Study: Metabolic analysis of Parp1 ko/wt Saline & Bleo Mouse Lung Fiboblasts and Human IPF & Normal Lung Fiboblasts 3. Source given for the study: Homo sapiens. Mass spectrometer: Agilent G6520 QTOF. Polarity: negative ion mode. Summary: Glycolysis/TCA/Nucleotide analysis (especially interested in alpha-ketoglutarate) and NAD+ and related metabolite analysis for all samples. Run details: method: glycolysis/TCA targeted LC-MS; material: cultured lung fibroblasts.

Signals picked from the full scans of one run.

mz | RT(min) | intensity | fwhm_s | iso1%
234.001 | 32.48 | 4.8e2 | 15 | -
417.072 | 32.50 | 8.9e2 | 60 | -
112.986 | 32.50 | 7.4e2 | 7 | -
1034.977 | 32.52 | 6.3e2 | 10 | -
303.234 | 32.52 | 5.6e2 | 20 | -
1043.034 | 32.52 | 4.9e2 | 8 | -
276.049 | 32.52 | 4.5e2 | 15 | -
593.973 | 32.53 | 5.8e2 | 26 | -
250.038 | 32.53 | 5.5e2 | 17 | -
276.928 | 32.53 | 4.7e2 | 8 | -
271.159 | 32.55 | 7.0e2 | 24 | -
269.245 | 32.55 | 6.8e2 | 17 | -
449.097 | 32.55 | 4.6e2 | 15 | -
332.911 | 32.58 | 5.8e2 | 14 | -
130.087 | 32.58 | 5.0e2 | 12 | -
314.905 | 32.58 | 4.6e2 | 11 | -
195.029 | 32.60 | 6.1e2 | 11 | -
211.064 | 32.60 | 5.8e2 | 19 | -
187.095 | 32.60 | 5.2e2 | 8 | -
481.961 | 32.60 | 4.6e2 | 54 | -
299.002 | 32.62 | 9.2e2 | 57 | -
968.998 | 32.62 | 8.8e2 | 35 | -
171.102 | 32.62 | 7.6e2 | 20 | -
725.516 | 32.62 | 5.8e2 | 29 | -
155.002 | 32.62 | 5.0e2 | 23 | -
274.053 | 32.65 | 8.8e2 | 10 | -
197.808 | 32.65 | 4.9e2 | 17 | -
209.934 | 32.67 | 7.9e2 | 56 | -
183.003 | 32.67 | 7.4e2 | 7 | -
1034.991 | 32.67 | 7.1e2 | 68 | -
223.020 | 32.68 | 6.6e2 | 17 | -
269.242 | 32.68 | 4.8e2 | 5 | -
225.078 | 32.68 | 4.6e2 | 9 | -
288.906 | 32.70 | 9.6e2 | 7 | -
336.896 | 32.70 | 6.8e2 | 31 | -
279.231 | 32.70 | 5.3e2 | 22 | -
280.979 | 32.70 | 4.7e2 | 36 | -
325.182 | 32.72 | 5.4e2 | 6 | -
828.988 | 32.73 | 1.0e3 | 6 | -
357.927 | 32.73 | 9.4e2 | 12 | -
1008.003 | 32.73 | 8.8e2 | 40 | -
303.228 | 32.73 | 8.5e2 | 17 | -
305.018 | 32.73 | 8.5e2 | 7 | -
867.000 | 32.73 | 8.2e2 | 19 | -
469.944 | 32.73 | 8.0e2 | 9 | -
593.976 | 32.73 | 7.7e2 | 18 | -
989.000 | 32.73 | 6.8e2 | 7 | -
262.059 | 32.73 | 5.5e2 | 30 | -
692.967 | 32.73 | 4.7e2 | 10 | -
882.026 | 32.73 | 4.6e2 | 19 | -
1010.024 | 32.73 | 4.5e2 | 24 | -
177.040 | 32.75 | 9.0e2 | 37 | -
249.973 | 32.75 | 8.3e2 | 28 | -
325.012 | 32.75 | 7.2e2 | 20 | -
234.922 | 32.76 | 6.5e2 | 24 | -
387.020 | 32.76 | 5.2e2 | 12 | -
171.100 | 32.78 | 7.4e2 | 44 | -
960.982 | 32.78 | 4.5e2 | 10 | -
271.088 | 32.80 | 6.4e2 | 20 | -
225.081 | 32.80 | 5.7e2 | 25 | -
265.145 | 32.80 | 5.6e2 | 37 | -
316.062 | 32.81 | 5.4e2 | 20 | -
940.995 | 32.83 | 9.8e2 | 8 | -
1031.014 | 32.83 | 9.7e2 | 127 | -
883.996 | 32.83 | 5.8e2 | 6 | -
201.038 | 32.83 | 5.3e2 | 14 | -
92.928 | 32.83 | 4.9e2 | 25 | -
183.003 | 32.85 | 7.7e2 | 8 | -
185.154 | 32.85 | 5.0e2 | 18 | -
288.907 | 32.86 | 8.2e2 | 22 | -
271.082 | 32.86 | 6.5e2 | 41 | -
345.088 | 32.86 | 6.3e2 | 27 | -
345.006 | 32.88 | 5.2e2 | 21 | -
250.040 | 32.90 | 5.7e2 | 11 | -
286.104 | 32.90 | 4.8e2 | 22 | -
176.986 | 32.91 | 7.8e2 | 6 | -
1046.015 | 32.91 | 5.4e2 | 14 | -
209.073 | 32.91 | 4.5e2 | 6 | -
274.049 | 32.93 | 1.0e3 | 11 | -
969.004 | 32.93 | 5.4e2 | 14 | -
593.979 | 32.93 | 5.2e2 | 36 | -
347.005 | 32.93 | 4.9e2 | 14 | -
209.066 | 32.95 | 7.3e2 | 25 | -
250.036 | 32.95 | 5.1e2 | 17 | -
262.064 | 32.95 | 4.9e2 | 14 | -
380.976 | 32.95 | 4.6e2 | 12 | -
449.094 | 32.98 | 5.0e2 | 6 | -
314.905 | 33.00 | 6.6e2 | 23 | -
357.930 | 33.00 | 6.6e2 | 10 | -
150.930 | 33.01 | 6.6e2 | 6 | -
223.017 | 33.01 | 6.3e2 | 5 | -
195.905 | 33.01 | 4.8e2 | 12 | -
174.990 | 33.03 | 8.8e2 | 11 | -
332.912 | 33.03 | 6.0e2 | 12 | -
994.026 | 33.03 | 5.6e2 | 43 | -
271.154 | 33.05 | 6.4e2 | 13 | -
709.941 | 33.05 | 6.0e2 | 65 | -
1006.983 | 33.05 | 5.7e2 | 39 | -
757.986 | 33.05 | 5.5e2 | 9 | -
985.006 | 33.05 | 4.4e2 | 5 | -
